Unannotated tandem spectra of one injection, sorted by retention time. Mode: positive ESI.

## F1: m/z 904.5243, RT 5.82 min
109.064 -> I=68
109.104 -> I=63
145.102 -> I=60
159.120 -> I=64
171.109 -> I=57
229.149 -> I=59
241.148 -> I=58
275.201 -> I=100
349.238 -> I=65
904.523 -> I=63

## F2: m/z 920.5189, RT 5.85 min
95.085 -> I=54
109.100 -> I=77
119.088 -> I=65
145.101 -> I=60
147.118 -> I=54
229.147 -> I=57
241.144 -> I=73
259.205 -> I=55
333.241 -> I=82
920.520 -> I=100

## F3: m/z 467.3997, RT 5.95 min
107.088 -> I=1
109.101 -> I=1
147.113 -> I=1
165.130 -> I=1
181.123 -> I=1
209.118 -> I=1
219.146 -> I=1
431.307 -> I=1
449.307 -> I=2
467.401 -> I=100

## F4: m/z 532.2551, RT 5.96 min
209.080 -> I=7
245.081 -> I=85
277.107 -> I=100
278.111 -> I=11
311.128 -> I=7
339.122 -> I=25
349.105 -> I=10
381.133 -> I=57
399.144 -> I=61
400.149 -> I=10

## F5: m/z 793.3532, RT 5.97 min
81.070 -> I=8
175.127 -> I=9
229.142 -> I=23
260.212 -> I=10
283.156 -> I=13
301.164 -> I=11
351.260 -> I=8
545.378 -> I=9
776.292 -> I=8
793.357 -> I=100

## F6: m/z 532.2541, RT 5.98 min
217.088 -> I=8
245.082 -> I=69
277.107 -> I=100
311.129 -> I=9
339.122 -> I=23
349.107 -> I=7
381.134 -> I=50
382.138 -> I=9
399.145 -> I=59
400.149 -> I=6

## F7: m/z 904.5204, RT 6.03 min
91.041 -> I=42
109.101 -> I=54
229.141 -> I=100
241.142 -> I=38
267.160 -> I=44
273.187 -> I=51
275.199 -> I=49
307.191 -> I=40
349.237 -> I=50
904.530 -> I=47

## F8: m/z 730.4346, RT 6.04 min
121.101 -> I=22
241.144 -> I=100
259.206 -> I=36
275.201 -> I=17
349.234 -> I=19
395.240 -> I=32
435.275 -> I=32
499.343 -> I=44
515.335 -> I=21
517.352 -> I=64

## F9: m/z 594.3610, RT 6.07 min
187.078 -> I=12
197.096 -> I=12
211.110 -> I=13
263.144 -> I=25
281.155 -> I=32
291.138 -> I=17
297.152 -> I=21
309.149 -> I=100
327.158 -> I=62
425.231 -> I=12

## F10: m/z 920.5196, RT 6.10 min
81.070 -> I=57
97.066 -> I=54
107.086 -> I=63
109.101 -> I=60
119.085 -> I=61
133.101 -> I=66
229.143 -> I=100
241.145 -> I=70
267.156 -> I=53
920.523 -> I=84

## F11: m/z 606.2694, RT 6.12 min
105.033 -> I=100
121.029 -> I=40
163.077 -> I=62
175.076 -> I=30
189.126 -> I=36
217.120 -> I=47
281.154 -> I=47
293.152 -> I=27
327.156 -> I=41
433.202 -> I=63

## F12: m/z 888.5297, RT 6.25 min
119.084 -> I=33
121.103 -> I=40
131.085 -> I=40
135.080 -> I=39
147.117 -> I=55
165.090 -> I=33
229.145 -> I=100
259.206 -> I=40
275.205 -> I=33
333.243 -> I=38

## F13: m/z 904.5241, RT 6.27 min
105.069 -> I=86
107.088 -> I=69
109.065 -> I=79
135.079 -> I=73
227.131 -> I=90
229.143 -> I=100
241.139 -> I=73
333.245 -> I=85
349.239 -> I=96
904.523 -> I=78

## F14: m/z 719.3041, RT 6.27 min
105.034 -> I=98
106.031 -> I=36
124.039 -> I=52
229.143 -> I=43
249.163 -> I=28
267.177 -> I=51
277.158 -> I=50
285.182 -> I=27
295.168 -> I=100
313.183 -> I=43

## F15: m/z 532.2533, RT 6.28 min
245.081 -> I=69
277.107 -> I=100
278.109 -> I=10
311.126 -> I=9
339.122 -> I=22
349.106 -> I=12
381.133 -> I=59
382.138 -> I=9
399.143 -> I=61
400.147 -> I=8

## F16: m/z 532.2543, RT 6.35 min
245.081 -> I=74
277.107 -> I=100
278.111 -> I=8
311.128 -> I=9
339.122 -> I=25
349.107 -> I=12
381.133 -> I=60
382.136 -> I=8
399.144 -> I=64
400.146 -> I=8

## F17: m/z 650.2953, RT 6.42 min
105.033 -> I=100
283.168 -> I=15
293.154 -> I=9
301.179 -> I=11
311.165 -> I=27
329.173 -> I=30
433.201 -> I=23
451.209 -> I=10
511.235 -> I=8
615.257 -> I=24

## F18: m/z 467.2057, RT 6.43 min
121.029 -> I=52
133.104 -> I=22
163.075 -> I=72
175.074 -> I=31
189.126 -> I=39
217.122 -> I=60
243.139 -> I=24
281.153 -> I=45
299.168 -> I=24
327.159 -> I=100

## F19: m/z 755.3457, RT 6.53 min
105.034 -> I=96
277.158 -> I=59
295.169 -> I=100
296.172 -> I=33
313.179 -> I=39
337.178 -> I=25
355.190 -> I=37
477.226 -> I=31
537.248 -> I=69
538.253 -> I=45

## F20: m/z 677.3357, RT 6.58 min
105.034 -> I=62
251.178 -> I=27
261.163 -> I=60
279.174 -> I=100
280.178 -> I=41
297.184 -> I=38
339.195 -> I=29
401.211 -> I=30
461.232 -> I=29
521.251 -> I=33

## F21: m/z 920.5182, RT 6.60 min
105.072 -> I=41
107.086 -> I=47
119.087 -> I=44
133.102 -> I=31
173.123 -> I=31
229.143 -> I=67
259.205 -> I=44
333.239 -> I=36
349.240 -> I=43
920.519 -> I=100

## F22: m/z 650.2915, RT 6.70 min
105.033 -> I=100
165.089 -> I=11
187.076 -> I=9
255.174 -> I=8
283.169 -> I=16
311.163 -> I=26
329.175 -> I=20
433.202 -> I=30
493.222 -> I=18
615.260 -> I=22

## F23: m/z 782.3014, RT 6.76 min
95.085 -> I=13
105.033 -> I=100
123.081 -> I=11
313.141 -> I=13
341.134 -> I=16
461.179 -> I=16
463.178 -> I=12
583.217 -> I=47
643.238 -> I=9
705.260 -> I=16

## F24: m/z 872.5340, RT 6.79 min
109.101 -> I=41
159.119 -> I=37
229.142 -> I=49
239.170 -> I=36
259.205 -> I=45
273.184 -> I=39
275.196 -> I=40
333.242 -> I=100
349.234 -> I=58
623.426 -> I=52

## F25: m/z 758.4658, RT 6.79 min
93.071 -> I=64
95.086 -> I=57
105.069 -> I=63
107.084 -> I=56
109.103 -> I=69
117.069 -> I=53
119.086 -> I=88
157.102 -> I=68
273.186 -> I=84
758.470 -> I=100

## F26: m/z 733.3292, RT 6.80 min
105.034 -> I=79
241.141 -> I=71
265.156 -> I=34
283.166 -> I=38
293.153 -> I=100
311.163 -> I=95
329.177 -> I=42
353.173 -> I=35
395.241 -> I=65
656.275 -> I=47

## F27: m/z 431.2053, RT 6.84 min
119.085 -> I=23
121.101 -> I=46
173.130 -> I=27
195.137 -> I=26
379.303 -> I=41
395.293 -> I=53
397.309 -> I=100
413.301 -> I=62
414.306 -> I=37
415.320 -> I=41

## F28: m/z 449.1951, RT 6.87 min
105.035 -> I=90
109.099 -> I=41
123.116 -> I=43
161.134 -> I=69
175.154 -> I=57
381.318 -> I=65
397.308 -> I=58
413.299 -> I=100
414.318 -> I=48
415.316 -> I=96

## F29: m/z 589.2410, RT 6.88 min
105.034 -> I=100
109.100 -> I=8
117.067 -> I=8
147.115 -> I=11
165.094 -> I=24
203.064 -> I=11
271.163 -> I=8
297.146 -> I=8
299.160 -> I=20
421.217 -> I=8

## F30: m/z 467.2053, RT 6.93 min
105.032 -> I=26
121.026 -> I=36
147.081 -> I=26
163.074 -> I=72
173.096 -> I=32
175.077 -> I=43
189.130 -> I=28
217.121 -> I=73
243.136 -> I=37
327.158 -> I=100

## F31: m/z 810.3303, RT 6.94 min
105.033 -> I=100
291.138 -> I=56
309.148 -> I=86
327.157 -> I=38
369.169 -> I=40
429.186 -> I=64
489.216 -> I=31
551.233 -> I=36
611.247 -> I=58
810.326 -> I=29

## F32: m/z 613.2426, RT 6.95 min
95.048 -> I=27
105.033 -> I=100
123.084 -> I=29
199.076 -> I=42
213.132 -> I=29
281.146 -> I=24
285.177 -> I=33
295.167 -> I=35
313.183 -> I=27
475.227 -> I=34

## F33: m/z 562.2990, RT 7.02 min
121.065 -> I=68
123.077 -> I=48
161.098 -> I=46
183.113 -> I=51
185.092 -> I=49
197.132 -> I=44
211.110 -> I=47
311.162 -> I=92
327.159 -> I=55
345.171 -> I=100

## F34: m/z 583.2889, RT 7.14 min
105.033 -> I=50
159.082 -> I=10
173.098 -> I=14
265.156 -> I=14
275.143 -> I=11
281.153 -> I=15
293.153 -> I=22
311.166 -> I=30
427.247 -> I=100
433.201 -> I=78

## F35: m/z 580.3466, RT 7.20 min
121.028 -> I=47
163.075 -> I=93
189.127 -> I=57
217.122 -> I=98
243.137 -> I=56
281.153 -> I=47
311.163 -> I=39
327.159 -> I=100
413.234 -> I=76
427.249 -> I=50

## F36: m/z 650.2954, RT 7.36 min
105.033 -> I=100
205.094 -> I=11
255.171 -> I=12
283.174 -> I=21
301.182 -> I=27
311.166 -> I=23
329.175 -> I=68
451.211 -> I=39
573.248 -> I=82
574.252 -> I=22

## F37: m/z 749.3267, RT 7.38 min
105.033 -> I=100
281.154 -> I=88
299.163 -> I=58
309.148 -> I=50
327.158 -> I=60
369.168 -> I=33
429.190 -> I=33
551.228 -> I=48
611.250 -> I=38
673.261 -> I=33

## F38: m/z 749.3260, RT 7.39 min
105.034 -> I=100
281.154 -> I=79
299.163 -> I=51
309.149 -> I=60
327.157 -> I=45
369.169 -> I=54
387.181 -> I=42
611.244 -> I=61
733.289 -> I=46
749.324 -> I=23

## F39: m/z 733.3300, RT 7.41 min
105.034 -> I=81
241.150 -> I=56
283.170 -> I=43
293.151 -> I=86
311.165 -> I=100
312.169 -> I=38
353.173 -> I=73
371.179 -> I=49
413.194 -> I=43
655.279 -> I=39

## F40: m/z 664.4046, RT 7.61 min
193.088 -> I=22
223.110 -> I=19
225.126 -> I=19
237.126 -> I=24
265.157 -> I=36
281.154 -> I=17
283.168 -> I=39
293.153 -> I=71
311.164 -> I=100
329.175 -> I=21

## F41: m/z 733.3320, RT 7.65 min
105.034 -> I=61
241.145 -> I=42
293.155 -> I=81
311.164 -> I=100
329.176 -> I=37
353.174 -> I=49
371.181 -> I=40
413.197 -> I=34
431.206 -> I=38
733.331 -> I=30

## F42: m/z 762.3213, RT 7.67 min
88.076 -> I=100
105.033 -> I=54
106.034 -> I=15
124.038 -> I=42
249.159 -> I=15
267.174 -> I=23
277.157 -> I=36
295.170 -> I=46
530.253 -> I=15
762.312 -> I=54

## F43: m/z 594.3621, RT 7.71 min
121.029 -> I=34
163.076 -> I=57
173.097 -> I=29
189.128 -> I=36
217.123 -> I=59
243.137 -> I=32
281.154 -> I=36
311.163 -> I=29
327.157 -> I=58
427.249 -> I=100

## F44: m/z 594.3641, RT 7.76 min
121.029 -> I=36
163.076 -> I=77
189.128 -> I=47
217.123 -> I=75
243.138 -> I=43
281.153 -> I=43
293.153 -> I=34
311.164 -> I=32
327.159 -> I=87
427.248 -> I=100

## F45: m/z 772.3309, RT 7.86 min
105.034 -> I=100
265.159 -> I=17
283.169 -> I=19
293.155 -> I=19
311.165 -> I=22
433.203 -> I=18
537.228 -> I=16
555.239 -> I=35
615.260 -> I=16
737.298 -> I=16

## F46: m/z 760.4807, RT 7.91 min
119.086 -> I=59
137.095 -> I=41
171.109 -> I=39
173.122 -> I=48
227.127 -> I=54
229.143 -> I=61
241.142 -> I=55
255.154 -> I=40
267.159 -> I=56
760.486 -> I=100

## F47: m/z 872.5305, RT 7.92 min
119.087 -> I=55
133.104 -> I=76
145.103 -> I=50
147.115 -> I=53
227.127 -> I=57
275.199 -> I=93
333.240 -> I=79
349.234 -> I=95
351.251 -> I=100
625.444 -> I=69

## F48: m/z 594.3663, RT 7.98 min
121.029 -> I=27
163.076 -> I=63
189.128 -> I=39
217.123 -> I=68
243.139 -> I=42
281.154 -> I=40
293.153 -> I=29
311.165 -> I=36
327.160 -> I=74
427.250 -> I=100

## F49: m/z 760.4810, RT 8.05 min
95.088 -> I=67
105.071 -> I=78
109.100 -> I=100
119.087 -> I=59
121.099 -> I=71
135.117 -> I=63
137.096 -> I=77
163.112 -> I=60
267.156 -> I=64
269.177 -> I=60

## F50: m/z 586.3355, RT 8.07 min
105.034 -> I=24
267.173 -> I=14
285.184 -> I=29
295.169 -> I=27
303.195 -> I=14
313.179 -> I=100
331.191 -> I=91
345.169 -> I=22
435.217 -> I=44
453.227 -> I=43

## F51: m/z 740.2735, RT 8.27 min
105.033 -> I=45
267.159 -> I=9
301.184 -> I=8
311.167 -> I=14
313.173 -> I=15
599.266 -> I=12
600.270 -> I=23
617.236 -> I=20
618.231 -> I=16
740.275 -> I=100

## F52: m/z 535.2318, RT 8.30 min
121.106 -> I=41
149.096 -> I=33
165.127 -> I=37
181.120 -> I=30
309.205 -> I=25
467.333 -> I=38
485.355 -> I=41
500.373 -> I=36
501.367 -> I=100
517.335 -> I=26

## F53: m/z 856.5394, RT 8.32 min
275.202 -> I=58
333.242 -> I=57
335.259 -> I=79
349.236 -> I=100
365.227 -> I=75
527.369 -> I=49
543.365 -> I=47
601.398 -> I=46
625.449 -> I=44
856.545 -> I=42

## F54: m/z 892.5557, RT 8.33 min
93.068 -> I=35
97.072 -> I=30
147.117 -> I=37
229.143 -> I=96
241.142 -> I=37
261.222 -> I=30
273.182 -> I=29
337.276 -> I=100
627.469 -> I=33
892.558 -> I=68

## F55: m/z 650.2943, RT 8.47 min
105.034 -> I=100
165.087 -> I=16
187.076 -> I=17
283.169 -> I=37
311.161 -> I=26
329.173 -> I=23
405.211 -> I=17
433.211 -> I=19
555.226 -> I=17
615.258 -> I=27

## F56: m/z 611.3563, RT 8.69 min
163.074 -> I=36
191.070 -> I=48
267.100 -> I=55
281.148 -> I=39
283.168 -> I=38
309.153 -> I=36
311.163 -> I=100
327.156 -> I=43
459.257 -> I=62
477.265 -> I=57

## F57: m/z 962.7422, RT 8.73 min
109.103 -> I=6
397.311 -> I=6
421.346 -> I=15
437.343 -> I=6
439.356 -> I=100
440.360 -> I=19
455.349 -> I=44
456.354 -> I=8
473.364 -> I=15
490.386 -> I=10

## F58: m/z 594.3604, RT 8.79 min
161.094 -> I=97
165.058 -> I=47
173.093 -> I=38
195.064 -> I=40
243.137 -> I=100
281.154 -> I=77
309.146 -> I=80
327.157 -> I=96
369.350 -> I=58
409.389 -> I=43

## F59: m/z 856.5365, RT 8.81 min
107.086 -> I=17
229.141 -> I=35
233.153 -> I=17
261.222 -> I=26
307.188 -> I=21
335.257 -> I=100
347.225 -> I=15
489.360 -> I=36
567.401 -> I=21
625.448 -> I=23

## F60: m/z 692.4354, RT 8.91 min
105.034 -> I=38
237.126 -> I=18
265.158 -> I=26
281.153 -> I=17
283.169 -> I=49
293.152 -> I=44
311.163 -> I=100
329.173 -> I=31
553.243 -> I=20
615.259 -> I=57

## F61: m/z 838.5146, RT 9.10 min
241.143 -> I=100
242.147 -> I=7
313.272 -> I=30
335.255 -> I=13
381.227 -> I=14
479.372 -> I=45
480.377 -> I=6
497.382 -> I=28
498.388 -> I=5
641.438 -> I=8

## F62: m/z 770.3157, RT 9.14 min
105.033 -> I=100
281.156 -> I=14
299.164 -> I=34
327.158 -> I=18
421.198 -> I=12
449.195 -> I=14
543.235 -> I=12
571.232 -> I=15
631.254 -> I=14
693.270 -> I=39

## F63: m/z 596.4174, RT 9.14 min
149.098 -> I=1
197.135 -> I=1
213.135 -> I=1
237.130 -> I=1
270.319 -> I=3
283.168 -> I=1
311.164 -> I=2
578.411 -> I=5
579.412 -> I=1
596.417 -> I=100

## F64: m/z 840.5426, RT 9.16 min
135.116 -> I=21
259.206 -> I=51
333.241 -> I=100
335.260 -> I=31
349.237 -> I=29
527.372 -> I=24
567.400 -> I=25
607.434 -> I=27
609.451 -> I=79
625.443 -> I=23

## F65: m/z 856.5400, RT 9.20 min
119.085 -> I=35
131.085 -> I=38
133.101 -> I=28
159.116 -> I=34
259.206 -> I=63
275.198 -> I=38
333.242 -> I=100
335.256 -> I=38
349.236 -> I=44
609.452 -> I=55

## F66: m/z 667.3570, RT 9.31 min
114.062 -> I=11
121.098 -> I=21
133.099 -> I=13
191.142 -> I=12
228.195 -> I=11
270.314 -> I=21
296.174 -> I=12
311.164 -> I=12
505.355 -> I=13
667.355 -> I=100

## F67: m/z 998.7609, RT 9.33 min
109.101 -> I=6
149.133 -> I=5
189.164 -> I=6
261.185 -> I=24
421.353 -> I=7
439.357 -> I=100
440.359 -> I=19
455.356 -> I=5
457.369 -> I=17
473.364 -> I=5

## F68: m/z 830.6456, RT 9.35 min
270.315 -> I=100
271.319 -> I=11
311.165 -> I=2
830.650 -> I=13

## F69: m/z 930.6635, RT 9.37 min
142.158 -> I=30
210.182 -> I=30
228.196 -> I=24
293.153 -> I=62
311.164 -> I=68
329.173 -> I=25
335.296 -> I=20
336.325 -> I=100
352.317 -> I=24
427.246 -> I=24

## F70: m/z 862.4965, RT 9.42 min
81.034 -> I=6
315.111 -> I=9
329.115 -> I=5
336.320 -> I=5
392.311 -> I=6
663.388 -> I=5
776.430 -> I=11
816.457 -> I=8
844.500 -> I=7
862.503 -> I=100

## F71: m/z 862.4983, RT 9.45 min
229.146 -> I=9
281.179 -> I=5
649.340 -> I=7
705.365 -> I=5
775.450 -> I=7
776.415 -> I=7
815.478 -> I=11
816.465 -> I=9
844.556 -> I=5
862.499 -> I=100

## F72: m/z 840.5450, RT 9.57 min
161.131 -> I=35
229.143 -> I=49
261.217 -> I=52
333.246 -> I=74
335.257 -> I=100
349.242 -> I=46
527.370 -> I=50
607.439 -> I=46
609.449 -> I=89
625.447 -> I=52

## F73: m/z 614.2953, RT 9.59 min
71.086 -> I=3
319.095 -> I=5
322.118 -> I=7
337.142 -> I=6
349.107 -> I=100
350.110 -> I=14
381.133 -> I=44
382.135 -> I=6
497.217 -> I=61
498.218 -> I=11

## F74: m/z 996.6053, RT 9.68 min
229.142 -> I=18
267.159 -> I=20
273.184 -> I=31
313.274 -> I=100
314.275 -> I=16
446.401 -> I=16
467.369 -> I=31
507.403 -> I=37
585.451 -> I=15
603.470 -> I=17

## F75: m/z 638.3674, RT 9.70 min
88.076 -> I=100
225.122 -> I=7
239.149 -> I=9
267.175 -> I=13
283.168 -> I=9
293.152 -> I=8
295.171 -> I=25
311.165 -> I=7
313.178 -> I=12
329.177 -> I=6

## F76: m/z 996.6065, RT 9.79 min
229.142 -> I=19
273.182 -> I=16
313.273 -> I=100
314.277 -> I=11
347.220 -> I=17
373.185 -> I=11
467.370 -> I=32
507.403 -> I=30
587.466 -> I=14
603.461 -> I=14

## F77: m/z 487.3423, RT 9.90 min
95.086 -> I=17
109.103 -> I=17
195.104 -> I=19
451.322 -> I=81
452.328 -> I=20
453.340 -> I=48
469.332 -> I=100
470.332 -> I=31
471.346 -> I=32
487.349 -> I=90

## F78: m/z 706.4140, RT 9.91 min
99.080 -> I=13
151.112 -> I=12
295.132 -> I=19
305.117 -> I=20
313.138 -> I=12
323.128 -> I=100
341.137 -> I=68
421.198 -> I=14
439.210 -> I=41
457.223 -> I=25

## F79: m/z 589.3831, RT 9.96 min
109.102 -> I=51
147.112 -> I=31
207.103 -> I=44
265.159 -> I=33
266.163 -> I=32
293.150 -> I=46
294.157 -> I=38
311.164 -> I=100
312.166 -> I=36
589.378 -> I=58

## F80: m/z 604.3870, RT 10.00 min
125.096 -> I=30
153.091 -> I=26
223.113 -> I=24
237.127 -> I=43
265.158 -> I=39
283.169 -> I=53
293.155 -> I=69
311.162 -> I=100
329.173 -> I=44
453.264 -> I=28

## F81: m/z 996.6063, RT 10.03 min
227.127 -> I=15
229.144 -> I=23
233.154 -> I=15
273.184 -> I=22
313.273 -> I=100
347.220 -> I=16
365.231 -> I=17
467.375 -> I=27
587.467 -> I=22
603.459 -> I=18

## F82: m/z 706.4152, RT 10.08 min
151.111 -> I=15
277.123 -> I=15
295.132 -> I=27
305.117 -> I=25
323.128 -> I=100
324.129 -> I=13
341.138 -> I=64
421.200 -> I=13
439.211 -> I=43
457.220 -> I=30

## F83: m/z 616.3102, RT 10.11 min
291.104 -> I=3
319.096 -> I=6
322.124 -> I=7
337.143 -> I=6
349.106 -> I=100
350.110 -> I=14
381.133 -> I=40
382.133 -> I=5
497.216 -> I=46
498.217 -> I=8

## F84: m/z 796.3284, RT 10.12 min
105.034 -> I=65
187.077 -> I=10
283.168 -> I=17
293.150 -> I=14
311.164 -> I=27
433.198 -> I=21
493.220 -> I=12
535.237 -> I=13
657.270 -> I=100
658.271 -> I=23

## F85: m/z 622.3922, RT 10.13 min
121.028 -> I=52
163.076 -> I=74
173.096 -> I=33
189.126 -> I=33
217.123 -> I=64
243.136 -> I=38
281.153 -> I=59
293.157 -> I=39
327.157 -> I=70
427.247 -> I=100

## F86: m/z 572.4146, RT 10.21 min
95.084 -> I=6
121.101 -> I=8
139.113 -> I=8
167.106 -> I=5
241.144 -> I=100
263.234 -> I=14
337.275 -> I=19
395.243 -> I=34
503.371 -> I=46
504.374 -> I=8

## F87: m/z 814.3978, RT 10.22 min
267.174 -> I=26
295.168 -> I=86
313.178 -> I=37
337.176 -> I=24
355.190 -> I=42
373.200 -> I=20
415.208 -> I=40
555.296 -> I=21
675.337 -> I=100
676.344 -> I=27

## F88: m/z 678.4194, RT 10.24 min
211.112 -> I=10
263.144 -> I=13
281.154 -> I=27
291.139 -> I=25
297.149 -> I=11
309.148 -> I=100
327.158 -> I=54
393.209 -> I=10
407.220 -> I=13
425.231 -> I=15

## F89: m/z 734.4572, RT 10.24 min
105.034 -> I=47
187.075 -> I=23
237.129 -> I=30
265.158 -> I=42
283.169 -> I=21
293.153 -> I=85
311.163 -> I=100
473.218 -> I=18
595.251 -> I=42
734.467 -> I=60

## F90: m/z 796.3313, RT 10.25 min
105.034 -> I=57
283.168 -> I=16
293.154 -> I=16
311.164 -> I=26
433.201 -> I=19
475.212 -> I=8
493.225 -> I=14
535.232 -> I=13
657.270 -> I=100
658.272 -> I=21

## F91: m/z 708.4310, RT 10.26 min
215.105 -> I=42
241.121 -> I=46
291.140 -> I=66
307.131 -> I=51
309.147 -> I=41
325.142 -> I=56
357.206 -> I=42
407.221 -> I=49
541.314 -> I=100
708.431 -> I=91

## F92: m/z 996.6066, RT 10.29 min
241.143 -> I=15
269.174 -> I=16
273.184 -> I=16
313.273 -> I=100
314.275 -> I=13
347.221 -> I=12
507.403 -> I=34
587.464 -> I=26
603.458 -> I=11
604.464 -> I=11

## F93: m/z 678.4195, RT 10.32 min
263.142 -> I=16
281.154 -> I=27
291.138 -> I=29
297.148 -> I=13
309.148 -> I=100
310.151 -> I=10
327.158 -> I=56
407.221 -> I=15
411.217 -> I=11
425.230 -> I=19

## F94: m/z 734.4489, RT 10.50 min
105.033 -> I=25
227.124 -> I=16
265.157 -> I=25
283.167 -> I=27
293.153 -> I=55
311.163 -> I=100
312.162 -> I=15
325.177 -> I=12
595.256 -> I=34
734.457 -> I=25

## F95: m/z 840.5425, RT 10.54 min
229.144 -> I=35
259.205 -> I=51
277.216 -> I=45
333.240 -> I=62
335.256 -> I=52
349.236 -> I=44
351.254 -> I=100
609.448 -> I=54
627.458 -> I=43
840.538 -> I=29

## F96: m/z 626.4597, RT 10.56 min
133.103 -> I=3
145.104 -> I=4
159.116 -> I=6
311.161 -> I=5
393.351 -> I=11
395.367 -> I=100
396.371 -> I=15
411.360 -> I=14
412.368 -> I=3
413.382 -> I=4

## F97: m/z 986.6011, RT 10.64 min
259.204 -> I=23
261.220 -> I=18
291.195 -> I=13
333.241 -> I=34
335.257 -> I=100
349.235 -> I=13
529.388 -> I=24
569.418 -> I=17
611.466 -> I=63
612.469 -> I=15

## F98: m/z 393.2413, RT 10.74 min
223.113 -> I=14
225.130 -> I=11
249.161 -> I=8
255.174 -> I=18
262.132 -> I=8
277.157 -> I=98
295.169 -> I=100
296.173 -> I=18
337.215 -> I=8
393.241 -> I=97

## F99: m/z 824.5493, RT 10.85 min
261.221 -> I=14
275.199 -> I=20
281.174 -> I=31
299.184 -> I=16
335.255 -> I=100
336.259 -> I=12
349.235 -> I=30
559.396 -> I=22
609.452 -> I=39
627.456 -> I=36

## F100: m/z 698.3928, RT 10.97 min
173.134 -> I=5
243.141 -> I=7
281.156 -> I=6
293.152 -> I=11
311.162 -> I=10
327.158 -> I=8
409.234 -> I=5
581.310 -> I=5
582.309 -> I=5
698.393 -> I=100

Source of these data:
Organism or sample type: Euphorbia cyparissias
MS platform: Maxis II q-TOF
Preparation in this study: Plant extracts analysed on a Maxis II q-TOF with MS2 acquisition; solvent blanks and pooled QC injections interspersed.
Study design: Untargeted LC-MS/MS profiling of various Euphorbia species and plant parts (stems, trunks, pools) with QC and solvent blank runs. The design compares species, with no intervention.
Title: Various plant parts
